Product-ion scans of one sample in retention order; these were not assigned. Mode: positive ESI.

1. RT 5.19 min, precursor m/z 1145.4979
> 30 %: 1145.4991
5–30 %: 163.0573, 428.2871, 116.0727

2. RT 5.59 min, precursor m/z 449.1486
> 30 %: 133.0651, 337.0227, 393.0870
5–30 %: 134.0682, 394.0910, 338.0255, 83.0504
≤ 5 %: 163.0164, 175.0166

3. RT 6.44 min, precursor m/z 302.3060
> 30 %: 302.3082
5–30 %: 284.2948, 88.0764
≤ 5 %: 106.0856

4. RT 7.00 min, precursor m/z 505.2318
> 30 %: 505.2312, 170.9793
5–30 %: 459.1877, 227.0039, 124.9378, 460.1949
≤ 5 %: 142.9474, 245.0161

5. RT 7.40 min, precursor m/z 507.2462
> 30 %: 507.2456, 170.9787
5–30 %: 124.9375, 461.2043, 227.0038, 325.2137
≤ 5 %: 462.2071, 245.0199, 142.9476, 433.2045, 188.9923

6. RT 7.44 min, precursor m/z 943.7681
> 30 %: 485.2647
5–30 %: 337.2736, 148.9977, 486.2704, 483.3817, 507.2477, 481.2271, 484.3728
≤ 5 %: 338.2823

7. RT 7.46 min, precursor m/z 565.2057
> 30 %: 507.2466
5–30 %: 508.2518, 461.2034, 562.3967, 170.9799
≤ 5 %: 282.2770

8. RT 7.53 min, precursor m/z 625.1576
> 30 %: 622.0300
5–30 %: 623.0317, 540.0060
≤ 5 %: 477.9919, 393.9677, 558.0179, 507.2452, 475.9940, 455.9881, 415.9746, 331.9533, 413.9773, 541.0061, 559.0181

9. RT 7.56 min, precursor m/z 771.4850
> 30 %: 771.4843
5–30 %: 203.0509
≤ 5 %: 507.2376

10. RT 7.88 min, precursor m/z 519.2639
> 30 %: 519.2641
5–30 %: 433.1550

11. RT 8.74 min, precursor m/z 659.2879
> 30 %: 659.2877

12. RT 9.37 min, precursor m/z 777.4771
> 30 %: 777.4778
5–30 %: 347.0955, 349.1076, 653.4378, 775.4494, 337.2709

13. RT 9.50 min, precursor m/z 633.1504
> 30 %: 633.1515
≤ 5 %: 357.0681, 223.0649, 301.0655, 355.0745, 225.0449, 356.0710

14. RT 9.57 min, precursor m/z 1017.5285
> 30 %: 959.5711, 960.5734
5–30 %: 961.5729
≤ 5 %: 962.5885, 681.3528

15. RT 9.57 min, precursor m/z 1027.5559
> 30 %: 959.5720, 960.5739
5–30 %: 961.5710, 962.5810, 1025.7296
≤ 5 %: 769.4725

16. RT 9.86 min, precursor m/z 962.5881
> 30 %: 962.5916
5–30 %: 683.3625, 681.3459
≤ 5 %: 682.3531, 736.5379, 684.3629, 799.5307, 737.5334

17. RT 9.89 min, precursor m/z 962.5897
> 30 %: 962.5892
5–30 %: 683.3611, 681.3480
≤ 5 %: 682.3480, 736.5352, 684.3684, 799.5322, 737.5362

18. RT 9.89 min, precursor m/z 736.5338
> 30 %: 736.5339
≤ 5 %: 482.3112

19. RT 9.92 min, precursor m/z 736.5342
> 30 %: 736.5334
≤ 5 %: 482.3051

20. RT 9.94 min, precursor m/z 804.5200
> 30 %: 736.5330, 737.5339
5–30 %: 738.5345, 743.4684
≤ 5 %: 801.0244, 739.5380, 758.5168

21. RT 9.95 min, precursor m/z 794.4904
> 30 %: 736.5338, 737.5328
5–30 %: 738.5426
≤ 5 %: 216.9248

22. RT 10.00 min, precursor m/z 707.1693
> 30 %: 707.1673
≤ 5 %: 707.0746

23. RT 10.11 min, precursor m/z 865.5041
> 30 %: 797.5170, 798.5240
5–30 %: 799.5283, 519.2943
≤ 5 %: 559.2897, 520.3038, 800.5211, 797.3868, 299.0706, 819.5055, 820.5023, 862.1798, 560.2858, 497.3185

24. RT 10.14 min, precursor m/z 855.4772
> 30 %: 797.5154, 798.5258
5–30 %: 799.5217, 519.2889, 800.5261, 797.4066

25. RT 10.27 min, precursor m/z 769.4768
> 30 %: 769.4758
5–30 %: 489.2388, 325.2156, 467.2501, 277.1827, 170.9808, 490.2553, 613.4519, 195.0003

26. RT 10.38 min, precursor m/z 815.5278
> 30 %: 815.5283
5–30 %: 377.2718
≤ 5 %: 378.2677

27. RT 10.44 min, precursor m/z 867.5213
> 30 %: 799.5345, 800.5369
5–30 %: 801.5436
≤ 5 %: 521.3070, 519.2919, 520.2964, 802.5581, 821.5134, 637.4754, 559.2869, 299.0705, 561.3121, 743.4647, 822.5176

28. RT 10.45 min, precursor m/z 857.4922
> 30 %: 799.5325, 800.5392
5–30 %: 801.5377, 521.3121
≤ 5 %: 519.2933, 857.4841, 802.5367, 522.3028

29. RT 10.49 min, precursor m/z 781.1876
> 30 %: 781.1867
5–30 %: 146.9810, 575.5036, 597.4882, 721.4810, 184.0735
≤ 5 %: 652.4681

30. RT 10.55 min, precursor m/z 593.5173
> 30 %: 313.2743, 337.2714
5–30 %: 314.2782, 575.4984, 576.5082, 338.2769, 80.9476, 239.2410, 123.1172, 245.2239, 263.2312, 510.1449
≤ 5 %: 81.0732

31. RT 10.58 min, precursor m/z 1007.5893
> 30 %: 939.6038, 940.6016
5–30 %: 941.6172, 942.6113
≤ 5 %: 837.5041

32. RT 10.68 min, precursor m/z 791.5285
> 30 %: 791.5291
5–30 %: 377.2626
≤ 5 %: 342.7740, 295.8984, 216.9216

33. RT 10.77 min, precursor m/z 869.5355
> 30 %: 801.5496, 802.5500
5–30 %: 803.5543, 521.3116
≤ 5 %: 561.3073, 522.3055, 804.5760, 823.5266, 801.4609, 824.5217, 325.2094, 743.4581

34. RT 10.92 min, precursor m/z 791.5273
> 30 %: 791.5266
5–30 %: 535.2888, 511.2891, 536.2878
≤ 5 %: 789.5446, 226.9497

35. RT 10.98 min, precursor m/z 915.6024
> 30 %: 915.6039
5–30 %: 659.3630, 745.4717, 746.4840, 744.4645, 216.9215
≤ 5 %: 747.4882, 621.5041, 743.4420

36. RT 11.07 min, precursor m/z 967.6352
> 30 %: 967.6368
≤ 5 %: 743.4651, 684.3585

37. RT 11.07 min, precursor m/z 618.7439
> 30 %: 540.0045, 618.7471, 558.0154, 477.9885
5–30 %: 475.9919, 393.9738, 206.8939, 341.3054, 413.9760, 80.9499, 615.5742, 331.9572, 313.8867

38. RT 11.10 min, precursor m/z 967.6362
> 30 %: 967.6306
5–30 %: 777.5436
≤ 5 %: 683.3663, 216.9229, 778.5541

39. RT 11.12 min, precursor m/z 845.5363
> 30 %: 777.5491, 778.5556
5–30 %: 779.5535, 799.5400
≤ 5 %: 498.3153, 216.9216, 842.5350

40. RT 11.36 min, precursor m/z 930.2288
> 30 %: 929.2266, 930.2271

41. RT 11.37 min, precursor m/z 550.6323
> 30 %: 550.6306
5–30 %: 90.9779, 184.8909, 80.9491

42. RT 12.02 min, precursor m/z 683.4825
> 30 %: 615.4965, 616.4982
5–30 %: 617.5013
≤ 5 %: 295.8981, 317.8806, 313.2709, 368.9552

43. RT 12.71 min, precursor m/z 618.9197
> 30 %: 540.0073, 615.5809, 616.5942, 226.9485, 415.9727
5–30 %: 477.9884, 368.9501, 331.9548, 455.9906

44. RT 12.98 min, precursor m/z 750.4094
> 30 %: 709.3818, 710.3844, 711.3822
5–30 %: 712.3801, 747.4852, 226.9530, 148.9994, 317.8789
≤ 5 %: 748.4966, 746.4941, 713.3909, 621.4922

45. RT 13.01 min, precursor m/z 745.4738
> 30 %: 745.4769
5–30 %: 709.3823, 489.2350, 467.2522, 325.2161, 170.9803, 148.9987, 621.4888, 226.9524, 465.2357, 216.9241, 443.2515, 743.4734
≤ 5 %: 317.8754

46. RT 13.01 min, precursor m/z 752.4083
> 30 %: 709.3819, 710.3823, 711.3801
5–30 %: 712.3785, 749.5046, 226.9501, 368.9519, 436.9439, 713.3764, 295.9014, 317.8841

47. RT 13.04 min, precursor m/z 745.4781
> 30 %: 745.4752
5–30 %: 301.2128, 467.2543, 489.2335, 743.4625, 170.9804, 148.9988, 621.4882, 709.3830
≤ 5 %: 325.2123, 465.2342, 216.9219, 295.8996, 490.2346

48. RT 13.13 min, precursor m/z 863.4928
> 30 %: 863.4923
5–30 %: 861.4807, 583.2614, 216.9233, 607.2484, 226.9532
≤ 5 %: 608.2576, 793.4914, 792.4917

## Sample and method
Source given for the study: food metagenome
Mass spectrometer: maXis
Study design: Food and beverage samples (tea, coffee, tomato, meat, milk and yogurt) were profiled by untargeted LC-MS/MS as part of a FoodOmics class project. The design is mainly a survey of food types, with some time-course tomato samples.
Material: tomato
Method: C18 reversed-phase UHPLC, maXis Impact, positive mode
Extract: ethanol
Data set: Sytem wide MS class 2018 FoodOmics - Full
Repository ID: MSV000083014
